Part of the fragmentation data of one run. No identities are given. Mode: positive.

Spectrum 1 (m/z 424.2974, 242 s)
very strong (above 70% of base peak): [353.235]
strong (30-70%): [335.223]
medium (10-30%): [371.249 354.238 336.224 317.212 297.167 271.152 253.138 245.133 235.124 227.119 225.143]
weak (below 10%): [311.189]

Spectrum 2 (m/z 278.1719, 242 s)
very strong (above 70% of base peak): [233.109 191.057 117.029]
strong (30-70%): [278.172 218.084 205.073 204.065 203.059 192.062 179.056 155.052 105.027 91.008]
medium (10-30%): [178.047]

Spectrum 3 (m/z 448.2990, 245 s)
very strong (above 70% of base peak): [309.242]
strong (30-70%): [355.249 337.238 145.065]
medium (10-30%): [430.294 356.254 338.240 319.230 310.245 215.153 201.136 199.121 149.098 133.061]

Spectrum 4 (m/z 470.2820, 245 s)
very strong (above 70% of base peak): [470.282]
medium (10-30%): [468.266 450.255 338.243 222.941]
weak (below 10%): [455.283 454.292 451.260 414.293 413.285 395.253 329.144 231.100 70.013]

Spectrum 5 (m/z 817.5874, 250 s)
very strong (above 70% of base peak): [355.251]
strong (30-70%): [373.263]
medium (10-30%): [374.266 356.254]
weak (below 10%): [375.269 357.257 337.239 245.132]

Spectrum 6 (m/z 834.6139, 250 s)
very strong (above 70% of base peak): [373.263 355.251]
strong (30-70%): [431.269 426.313]
medium (10-30%): [374.266 356.254]
weak (below 10%): [449.280 432.273 427.316 392.278 391.274 375.269 357.258 337.239]

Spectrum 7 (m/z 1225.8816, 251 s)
very strong (above 70% of base peak): [373.262]
strong (30-70%): [355.251]
medium (10-30%): [817.588 374.266 356.254]
weak (below 10%): [819.593 818.590 800.579 799.577 392.278 391.274 375.269 357.258]

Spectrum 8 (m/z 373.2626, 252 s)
very strong (above 70% of base peak): [355.251]
medium (10-30%): [356.255 273.165 254.181 245.132 239.157 227.156 213.138 199.121 185.103 159.084 145.066]
weak (below 10%): [147.081 133.064]

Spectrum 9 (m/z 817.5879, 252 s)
very strong (above 70% of base peak): [355.251]
strong (30-70%): [373.263]
medium (10-30%): [374.266 356.254]
weak (below 10%): [375.270 357.258 337.239 245.132]

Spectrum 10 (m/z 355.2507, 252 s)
very strong (above 70% of base peak): [355.252]
strong (30-70%): [213.138 159.084 147.081 145.065 133.064 119.045 107.043]
medium (10-30%): [247.147 211.122 199.120 185.104 131.048 105.026]

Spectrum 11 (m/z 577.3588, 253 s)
very strong (above 70% of base peak): [262.123 234.126 120.041]
medium (10-30%): [375.216 263.126 235.129 203.112 185.100 157.100 86.049]
weak (below 10%): [494.284 376.218 132.065 121.044]

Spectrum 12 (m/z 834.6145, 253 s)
very strong (above 70% of base peak): [373.263 355.251]
strong (30-70%): [431.269 426.314]
medium (10-30%): [374.267 356.254]
weak (below 10%): [817.586 432.273 429.250 427.317 391.274 375.270 357.259 337.236]

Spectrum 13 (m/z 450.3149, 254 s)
very strong (above 70% of base peak): [414.292]
strong (30-70%): [339.255 321.243 201.136]
medium (10-30%): [415.295 340.260 215.154 175.116 161.100 158.048 149.098 147.082 135.080 133.064]

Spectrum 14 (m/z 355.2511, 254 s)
very strong (above 70% of base peak): [355.251]
strong (30-70%): [213.140 159.084 147.082 145.066 119.045]
medium (10-30%): [261.165 247.149 211.123 199.121 185.103 133.064 107.042 105.027]

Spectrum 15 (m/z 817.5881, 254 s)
very strong (above 70% of base peak): [355.251]
strong (30-70%): [373.263]
medium (10-30%): [374.267 356.255]
weak (below 10%): [375.270 357.258 337.238 245.132]

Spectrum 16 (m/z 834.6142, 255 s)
very strong (above 70% of base peak): [373.262 355.251]
strong (30-70%): [431.270]
medium (10-30%): [426.314 374.266 356.254]
weak (below 10%): [449.282 432.273 427.316 392.280 391.275 375.270 357.258 337.238]

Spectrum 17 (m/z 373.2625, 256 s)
very strong (above 70% of base peak): [355.251]
strong (30-70%): [356.254]
medium (10-30%): [273.165 254.182 245.132 239.158 227.157 213.137 199.120 159.084 145.066]
weak (below 10%): [255.189 157.067 131.047]

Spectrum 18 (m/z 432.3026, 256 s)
very strong (above 70% of base peak): [414.291 339.255]
strong (30-70%): [415.295 321.243 215.155 158.048]
medium (10-30%): [340.259 229.135 211.122 161.100 149.098 147.082 135.079 133.063]

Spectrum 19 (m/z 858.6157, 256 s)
very strong (above 70% of base peak): [414.292]
strong (30-70%): [415.295]
medium (10-30%): [450.314 432.303]
weak (below 10%): [472.299 451.320 433.309 416.294 339.252 321.244]

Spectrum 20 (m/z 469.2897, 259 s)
very strong (above 70% of base peak): [414.291]
medium (10-30%): [454.285 415.295 397.262 339.253 321.243]
weak (below 10%): [432.303 416.302 398.264 340.257 229.134 215.154 161.101 158.048]

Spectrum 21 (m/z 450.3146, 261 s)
very strong (above 70% of base peak): [414.292 339.255]
strong (30-70%): [321.242 215.154]
medium (10-30%): [415.295 340.258 229.136 211.122 201.137 161.100 158.048 149.098 147.082 135.079]

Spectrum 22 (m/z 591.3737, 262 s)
very strong (above 70% of base peak): [276.141 248.143 120.041]
medium (10-30%): [389.235 277.146 249.146 203.112 185.100 157.099 86.049]
weak (below 10%): [290.156 262.162 228.115 132.064]

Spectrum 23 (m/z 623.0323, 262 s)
very strong (above 70% of base peak): [623.032 540.003]
strong (30-70%): [477.983]
medium (10-30%): [558.014 541.006 475.987 455.983 393.959 262.160]
weak (below 10%): [415.963 413.967 331.940 290.157 120.040]

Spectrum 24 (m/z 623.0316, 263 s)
very strong (above 70% of base peak): [623.031 540.003]
strong (30-70%): [477.984]
medium (10-30%): [558.014 475.987 455.981 413.968 393.961]
weak (below 10%): [541.006 457.976 415.964 351.947 331.939 120.041]

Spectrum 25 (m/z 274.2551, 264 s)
very strong (above 70% of base peak): [274.255]
medium (10-30%): [256.242 230.226 107.042 106.041 98.931]
weak (below 10%): [250.962 121.059 102.047 88.026 70.012]

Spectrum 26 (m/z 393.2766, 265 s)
very strong (above 70% of base peak): [376.249]
medium (10-30%): [377.252 302.170]
weak (below 10%): [378.256 303.173 293.171 292.185 209.103]

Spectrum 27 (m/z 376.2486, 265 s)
very strong (above 70% of base peak): [376.249]
medium (10-30%): [302.170 293.170 292.185 209.103]
weak (below 10%): [358.236 303.173 294.174 275.156 274.172 219.090 218.104 208.119 125.032]

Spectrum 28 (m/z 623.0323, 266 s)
very strong (above 70% of base peak): [623.031 540.002]
strong (30-70%): [477.983]
medium (10-30%): [558.015 475.988 455.979 415.963 413.965 393.962]
weak (below 10%): [541.010 478.979 398.234 351.947 331.939]

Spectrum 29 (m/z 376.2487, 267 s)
very strong (above 70% of base peak): [376.249]
strong (30-70%): [302.170 292.184]
medium (10-30%): [293.170 275.157 209.102]
weak (below 10%): [358.236 303.174 294.171 276.161 218.104 210.104 208.118 125.032]

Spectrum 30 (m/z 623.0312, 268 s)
very strong (above 70% of base peak): [623.032 540.003]
medium (10-30%): [558.015 477.984 475.987 455.979 415.964 413.969 393.959]
weak (below 10%): [559.020 541.003 457.972 351.946 331.939]

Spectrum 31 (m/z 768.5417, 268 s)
very strong (above 70% of base peak): [398.231]
strong (30-70%): [376.249]
medium (10-30%): [377.253]
weak (below 10%): [766.450 765.447 399.233 394.256 393.276 378.253]

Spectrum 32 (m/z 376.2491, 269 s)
very strong (above 70% of base peak): [376.249]
medium (10-30%): [302.170 293.172 292.186 209.102]
weak (below 10%): [358.236 303.172 294.169 275.158 218.104 208.119 191.086 126.015 125.031]

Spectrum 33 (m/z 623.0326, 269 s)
very strong (above 70% of base peak): [514.285 290.158]
strong (30-70%): [623.032 540.002 403.250 262.160]
medium (10-30%): [558.014 543.246 477.983 443.243 291.160 185.099 120.041]
weak (below 10%): [393.961]

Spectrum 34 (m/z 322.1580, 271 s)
very strong (above 70% of base peak): [322.158 263.050]
strong (30-70%): [281.061 272.109 245.038 238.053 224.075 175.042 86.049]
medium (10-30%): [281.116 258.111 220.040 216.089 120.040]

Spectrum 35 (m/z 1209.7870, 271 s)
very strong (above 70% of base peak): [403.250 290.158]
strong (30-70%): [474.291 316.208]
medium (10-30%): [605.390 475.294 404.253 291.161 262.160 185.099]
weak (below 10%): [606.393 587.381 317.211 203.112]

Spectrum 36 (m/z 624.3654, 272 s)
very strong (above 70% of base peak): [622.029]
strong (30-70%): [514.285 290.158]
medium (10-30%): [403.250 262.160]
weak (below 10%): [543.247 540.002 515.289 474.291 316.208 291.161 203.112 185.100 120.041]

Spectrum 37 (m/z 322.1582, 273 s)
very strong (above 70% of base peak): [322.158 263.051 86.049]
strong (30-70%): [281.063 272.109 238.053 224.076 220.040 175.043]
medium (10-30%): [281.116 277.087 245.036 216.089 120.040]

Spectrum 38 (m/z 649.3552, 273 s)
very strong (above 70% of base peak): [649.355]
medium (10-30%): [549.263]
weak (below 10%): [631.344 551.265 550.269 547.266 506.260 505.259 468.278 437.189 368.183 364.150 337.092 176.035]

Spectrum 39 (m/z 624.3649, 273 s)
very strong (above 70% of base peak): [622.029]
medium (10-30%): [514.285 290.158]
weak (below 10%): [543.247 540.003 515.287 474.291 403.249 316.208 291.162 262.160 203.113 185.098 120.041]

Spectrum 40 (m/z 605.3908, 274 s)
very strong (above 70% of base peak): [290.158 262.160 120.041]
medium (10-30%): [403.250 291.161 263.163 203.113 185.099 157.100 86.049]
weak (below 10%): [404.253 316.207 132.064 121.044]

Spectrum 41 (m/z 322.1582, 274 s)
very strong (above 70% of base peak): [322.158 263.050 86.049]
strong (30-70%): [272.109 238.051 224.074 175.040]
medium (10-30%): [313.105 281.062 258.111 245.039 236.037 220.042 216.090]

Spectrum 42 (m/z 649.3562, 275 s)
very strong (above 70% of base peak): [649.356]
strong (30-70%): [549.263]
medium (10-30%): [337.090]
weak (below 10%): [631.340 550.268 547.263 505.262 468.274 369.184 368.184 364.150 360.180 247.083 176.036]

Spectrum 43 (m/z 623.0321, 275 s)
very strong (above 70% of base peak): [623.031 540.002 514.285]
strong (30-70%): [477.982 290.157 262.160]
medium (10-30%): [558.013 475.987 455.981 443.245 415.961 403.248 393.961 120.040]

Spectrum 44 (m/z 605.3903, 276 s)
very strong (above 70% of base peak): [290.158 262.160 120.041]
medium (10-30%): [403.249 291.161 263.164 203.112 185.099 157.100 86.049]
weak (below 10%): [404.254 316.209 132.064 121.045]

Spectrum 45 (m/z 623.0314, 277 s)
very strong (above 70% of base peak): [623.032 540.004]
medium (10-30%): [558.015 514.285 477.983 475.989 455.980 393.961]
weak (below 10%): [541.007 415.964 413.969 331.941 290.156 262.160]

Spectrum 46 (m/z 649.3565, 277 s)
very strong (above 70% of base peak): [649.355 337.089]
medium (10-30%): [550.266 549.268 364.148 338.097 335.203]
weak (below 10%): [467.258 441.243 437.201 367.136 257.035 176.032 110.026]

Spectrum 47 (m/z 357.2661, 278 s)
very strong (above 70% of base peak): [357.266 161.100 147.082 135.079]
strong (30-70%): [215.154 195.110 175.118 149.098 133.063 121.062 119.045 109.059 105.027 95.041]

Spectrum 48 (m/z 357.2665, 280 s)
very strong (above 70% of base peak): [357.267 215.154 147.081]
strong (30-70%): [247.148 175.117 161.099 149.098 135.079 133.063 121.061 119.046 109.059 107.043 95.040]

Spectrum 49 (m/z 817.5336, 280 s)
very strong (above 70% of base peak): [284.204]
strong (30-70%): [668.427 555.337 534.313 454.285 385.259 367.247 272.104 256.207 245.164]
medium (10-30%): [537.324 433.257 284.141 215.113]

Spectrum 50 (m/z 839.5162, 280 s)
very strong (above 70% of base peak): [839.517]
strong (30-70%): [311.242]
medium (10-30%): [581.330 452.271]
weak (below 10%): [837.490 726.427 711.396 582.333 434.256 430.205 429.198 411.187 312.247 280.240]

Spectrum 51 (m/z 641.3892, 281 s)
very strong (above 70% of base peak): [581.331]
strong (30-70%): [641.390 582.333]
medium (10-30%): [528.302]
weak (below 10%): [583.334 529.304 468.237 457.258 447.174 414.193 357.270 262.121]

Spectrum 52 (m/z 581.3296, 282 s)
very strong (above 70% of base peak): [581.330]
medium (10-30%): [468.241]
weak (below 10%): [470.248 469.244 467.257 450.229 423.235 422.233 398.203 398.159 397.200 351.191 338.191 284.108]

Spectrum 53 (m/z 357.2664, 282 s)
very strong (above 70% of base peak): [357.266 147.081]
strong (30-70%): [247.147 215.154 175.118 161.100 159.083 149.098 135.079 133.063 121.061 119.045 109.059 107.043]

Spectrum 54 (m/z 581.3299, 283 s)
very strong (above 70% of base peak): [581.330]
strong (30-70%): [468.241]
weak (below 10%): [511.249 470.247 469.245 467.258 450.228 422.233 398.203 397.200 351.192 338.192 284.108]

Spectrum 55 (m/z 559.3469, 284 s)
very strong (above 70% of base peak): [262.124]
strong (30-70%): [375.217 234.126 216.113 120.040]
medium (10-30%): [446.258 418.262 287.157 263.127 259.160 244.112 185.099 157.100 86.049]

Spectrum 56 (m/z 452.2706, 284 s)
very strong (above 70% of base peak): [311.242]
medium (10-30%): [312.245 280.245]
weak (below 10%): [357.266 313.247 281.250 237.199 215.155 154.977 137.096 135.078 109.058 95.040 83.038]

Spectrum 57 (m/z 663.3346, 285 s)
very strong (above 70% of base peak): [440.245 364.149]
strong (30-70%): [603.315 581.329 368.184]
medium (10-30%): [604.318 582.333 533.232 441.247 365.153]
weak (below 10%): [605.321 534.235 442.251 369.189]

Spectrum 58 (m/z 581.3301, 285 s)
very strong (above 70% of base peak): [581.330]
strong (30-70%): [468.241]
weak (below 10%): [511.247 470.246 469.244 467.260 450.232 422.233 398.203 397.200 379.191 352.196 351.191 284.107]

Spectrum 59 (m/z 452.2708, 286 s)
very strong (above 70% of base peak): [311.242]
medium (10-30%): [357.266 312.245 280.245]
weak (below 10%): [365.310 358.271 313.248 281.251 172.985 154.977 135.084 121.062 109.060 95.043]

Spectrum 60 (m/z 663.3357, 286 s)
very strong (above 70% of base peak): [364.150]
strong (30-70%): [603.314 581.330 440.245 368.182]
medium (10-30%): [604.312 582.331 533.229 441.249 365.151]
weak (below 10%): [605.309 534.234 397.201 369.183]

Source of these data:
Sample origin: Photobacterium galatheae
Mass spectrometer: impact HD
Study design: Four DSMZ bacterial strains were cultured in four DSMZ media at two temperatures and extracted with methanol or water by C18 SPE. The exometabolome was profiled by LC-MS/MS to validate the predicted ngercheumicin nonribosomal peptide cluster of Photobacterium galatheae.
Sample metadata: setting: growth temperature 28 C; extract: methanol; medium: DSMZ medium 514; strain: DSM 100496
Title: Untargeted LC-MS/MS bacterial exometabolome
